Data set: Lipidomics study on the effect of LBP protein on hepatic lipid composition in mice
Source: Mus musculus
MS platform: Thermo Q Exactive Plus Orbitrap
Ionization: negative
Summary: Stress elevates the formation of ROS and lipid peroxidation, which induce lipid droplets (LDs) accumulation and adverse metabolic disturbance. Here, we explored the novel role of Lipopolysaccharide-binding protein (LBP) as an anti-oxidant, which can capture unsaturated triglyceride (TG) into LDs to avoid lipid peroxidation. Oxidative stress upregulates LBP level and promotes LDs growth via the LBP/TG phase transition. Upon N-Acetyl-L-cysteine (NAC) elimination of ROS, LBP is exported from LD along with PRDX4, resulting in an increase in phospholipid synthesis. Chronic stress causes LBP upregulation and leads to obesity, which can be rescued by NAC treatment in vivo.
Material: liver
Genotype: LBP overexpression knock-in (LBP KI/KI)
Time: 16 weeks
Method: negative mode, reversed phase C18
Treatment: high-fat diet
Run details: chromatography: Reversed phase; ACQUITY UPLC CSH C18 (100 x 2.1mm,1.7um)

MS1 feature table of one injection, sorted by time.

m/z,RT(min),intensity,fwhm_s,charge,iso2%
914.5472,11.90,8.1e4,6,-,-
1021.6034,11.90,7.7e4,8,-,-
588.8212,11.90,6.2e4,40,-,-
1089.5883,11.90,5.3e4,7,-,-
985.6306,11.90,4.9e4,91,-,-
507.8725,11.90,4.6e4,64,-,-
846.5598,11.92,1.3e5,7,1,-
252.7760,11.92,5.3e4,35,-,-
492.8954,11.92,3.8e4,61,-,-
582.8777,11.95,2.1e5,61,-,-
792.6082,11.95,6.5e4,7,1,-
692.8516,11.95,5.5e4,54,-,-
520.8328,11.97,5.7e4,60,-,-
296.8883,11.97,5.2e4,36,-,-
540.8180,11.97,5.0e4,57,-,-
986.6340,11.97,4.1e4,55,-,-
770.4916,11.97,3.8e4,19,-,-
357.8754,11.97,3.8e4,54,-,-
364.8753,11.97,3.6e4,58,-,-
694.4607,11.99,1.5e5,7,1,-
612.5546,11.99,7.6e4,7,-,-
488.8903,11.99,5.7e4,55,-,-
939.6251,11.99,4.3e4,57,1,-
792.8555,11.99,4.1e4,55,-,-
392.8534,11.99,4.1e4,55,-,-
724.8005,11.99,4.0e4,55,-,-
691.4610,12.02,2.2e5,10,1,-
211.8810,12.02,2.2e5,50,-,-
843.6562,12.02,1.6e5,7,-,-
510.8786,12.02,1.6e5,58,-,-
598.8505,12.02,1.6e5,58,-,-
1193.7823,12.02,9.2e4,7,-,-
609.5549,12.02,7.9e4,8,1,-
734.8247,12.02,6.7e4,58,-,-
330.8651,12.02,3.9e4,55,-,-
728.8082,12.02,3.6e4,55,-,-
1209.7263,12.04,1.3e5,11,1,-
708.8246,12.04,5.7e4,43,-,-
472.9140,12.04,4.6e4,43,-,-
1179.7741,12.04,3.8e4,17,-,-
568.8367,12.04,3.7e4,53,-,-
636.8239,12.04,3.5e4,57,-,-
1277.7112,12.06,5.8e4,11,1,-
214.9923,12.06,3.9e4,8,-,-
469.1073,12.06,3.6e4,42,-,-
770.7950,12.06,3.5e4,29,-,-
254.7730,12.06,3.5e4,41,-,-
780.5876,12.09,1.5e5,7,1,-
262.8781,12.09,9.7e4,57,-,-
458.8776,12.09,5.0e4,60,-,-
498.9126,12.11,6.4e4,55,-,-
432.8626,12.11,4.4e4,32,-,-
618.8472,12.11,4.2e4,54,-,-
776.8123,12.11,3.7e4,33,-,-
732.4763,12.13,9.0e4,6,-,-
724.8690,12.13,8.2e4,36,-,-
738.4866,12.13,7.1e4,7,-,-
588.6878,12.16,1.6e5,15,-,-
380.7116,12.16,1.1e5,22,-,-
586.6859,12.16,7.0e4,24,-,-
587.6869,12.16,6.9e4,17,-,-
1213.7576,12.16,6.2e4,13,1,-
660.8204,12.16,5.7e4,57,-,-
714.8397,12.16,4.8e4,56,-,-
706.4608,12.18,2.8e5,5,1,-
624.5543,12.18,1.0e5,7,1,-
614.5258,12.18,7.3e4,5,-,-
641.5442,12.18,5.7e4,5,-,-
796.5825,12.18,5.2e4,7,-,-
702.8079,12.18,5.0e4,60,-,-
656.8122,12.18,5.0e4,55,-,-
827.3865,12.18,4.1e4,39,-,-
244.8864,12.18,4.0e4,57,-,-
786.8389,12.18,3.9e4,53,-,-
500.8495,12.18,3.8e4,57,-,-
262.8047,12.18,3.8e4,36,-,-
578.8663,12.20,1.2e5,57,-,-
401.9231,12.20,5.7e4,60,-,-
498.8461,12.20,5.5e4,62,-,-
662.8316,12.20,4.3e4,28,-,-
262.7670,12.20,4.0e4,43,-,-
511.8496,12.20,4.0e4,53,-,-
730.8192,12.20,3.8e4,51,-,-
392.8357,12.20,3.8e4,36,-,-
368.9057,12.20,3.7e4,61,-,-
594.8395,12.20,3.5e4,17,-,-
650.8646,12.22,1.1e5,58,-,-
572.8496,12.22,9.1e4,58,-,-
646.8532,12.22,7.4e4,55,-,-
822.5989,12.22,7.2e4,5,-,-
914.5456,12.22,5.3e4,6,-,-
537.8974,12.22,5.2e4,22,-,-
566.8999,12.22,5.0e4,55,-,-
521.9101,12.22,4.8e4,57,-,-
580.8632,12.22,4.7e4,58,-,-
370.8840,12.22,4.3e4,57,-,-
571.8659,12.22,4.1e4,57,-,-
310.8556,12.22,4.0e4,12,-,-
589.8982,12.22,3.8e4,51,-,-
864.5298,12.22,3.5e4,6,-,-
728.5564,12.25,2.5e5,7,1,-
442.8914,12.25,1.9e5,60,-,-
656.8817,12.25,1.3e5,57,-,-
872.6785,12.25,1.0e5,6,-,-
846.5590,12.25,8.6e4,6,1,-
796.5427,12.25,6.3e4,6,-,-
512.8754,12.25,6.0e4,44,-,-
469.9102,12.25,5.3e4,40,-,-
264.9328,12.25,3.8e4,43,-,-
640.8373,12.27,7.9e4,54,-,-
556.8781,12.27,7.3e4,58,-,-
325.8600,12.27,5.2e4,21,-,-
398.8520,12.27,4.7e4,60,-,-
411.8785,12.27,4.3e4,60,-,-
443.8626,12.29,5.8e4,60,-,-
466.8389,12.29,3.8e4,57,-,-
846.6637,12.32,2.0e5,6,-,-
565.5173,12.32,1.4e5,7,-,-
814.6373,12.32,8.9e4,7,1,-
860.6337,12.34,2.9e5,11,1,17
834.6189,12.34,2.6e5,7,1,-
1016.7229,12.34,1.2e5,6,-,-
928.6208,12.34,7.7e4,10,-,-
902.6064,12.34,6.3e4,6,-,-
215.0668,12.34,5.8e4,29,-,-
438.8711,12.34,3.6e4,28,-,-
1129.6190,12.36,2.3e5,7,1,-
1197.6054,12.36,1.3e5,7,1,-
1055.6158,12.36,1.3e5,7,1,-
1051.6004,12.36,1.2e5,10,-,-
1123.6007,12.36,1.2e5,6,1,-
214.4177,12.36,1.1e5,7,-,-
1003.5990,12.36,9.3e4,8,1,-
1139.5745,12.36,9.3e4,6,1,-
874.6607,12.36,8.8e4,7,-,-
909.6338,12.36,8.0e4,7,-,-
942.6413,12.36,7.6e4,6,-,-
1119.5861,12.36,7.4e4,11,1,-
1191.5882,12.36,7.3e4,6,-,-
798.6524,12.36,7.3e4,7,-,-
941.6327,12.36,7.2e4,7,-,-
214.6686,12.36,7.1e4,6,-,-
1009.6191,12.36,6.8e4,6,-,-
999.6016,12.36,6.1e4,6,-,-
1053.6039,12.36,5.9e4,6,-,-
1207.5596,12.36,5.5e4,6,-,-
334.1365,12.36,3.8e4,12,-,-
915.6266,12.39,2.1e5,8,1,55
987.6278,12.39,1.9e5,7,1,-
983.6120,12.39,1.5e5,11,1,54
1071.5887,12.39,1.2e5,7,-,-
939.5775,12.39,1.0e5,6,-,-
797.6476,12.39,8.9e4,7,-,-
1187.5734,12.39,5.1e4,10,-,-
214.4240,12.39,4.6e4,6,-,-
730.5715,12.41,2.4e5,7,1,-
990.7051,12.41,1.7e5,7,-,-
493.2390,12.41,6.5e4,14,-,-
214.9923,12.41,5.4e4,29,-,-
225.1477,12.41,4.4e4,110,-,-
513.3403,12.41,4.4e4,43,-,-
253.1063,12.41,3.6e4,32,-,-
295.1894,12.41,3.6e4,44,-,-
239.0578,12.43,2.3e5,5,-,-
313.0764,12.43,2.2e5,7,-,-
203.0584,12.43,1.3e5,378,-,-
1239.2716,12.43,1.1e5,5,1,-
361.1611,12.43,9.1e4,14,-,-
945.6351,12.43,9.0e4,5,-,-
798.5582,12.43,6.1e4,5,-,-
253.1426,12.43,5.2e4,17,-,-
1161.5610,12.43,5.0e4,10,-,-
201.9391,12.43,4.9e4,14,-,-
313.2001,12.43,4.9e4,99,-,-
289.8834,12.43,4.8e4,114,-,-
390.9033,12.43,4.7e4,21,-,-
231.0029,12.43,4.6e4,33,-,-
405.2650,12.43,4.5e4,12,-,-
241.1791,12.43,4.4e4,99,-,-
1249.5342,12.43,4.1e4,10,-,-
225.9583,12.43,4.0e4,80,-,-
961.6118,12.46,2.2e5,8,1,-
957.6016,12.46,2.2e5,7,1,-
913.5607,12.46,2.0e5,5,1,-
977.5839,12.46,1.9e5,7,1,-
207.9137,12.46,1.9e5,7,-,-
1029.6003,12.46,1.9e5,8,1,-
771.6314,12.46,1.8e5,8,1,-
1097.5861,12.46,1.6e5,8,1,-
377.2702,12.46,1.4e5,17,-,-
1025.5882,12.46,1.3e5,7,1,53
236.1036,12.46,1.3e5,14,-,-
1045.5709,12.46,1.2e5,8,-,-
883.6166,12.46,1.2e5,8,1,-
1239.5770,12.46,1.0e5,7,-,-
221.1528,12.46,9.2e4,11,-,-
1052.6027,12.46,9.0e4,10,-,-
208.1647,12.46,9.0e4,7,-,-
863.6809,12.46,8.6e4,5,-,-
682.5268,12.46,8.5e4,7,-,-
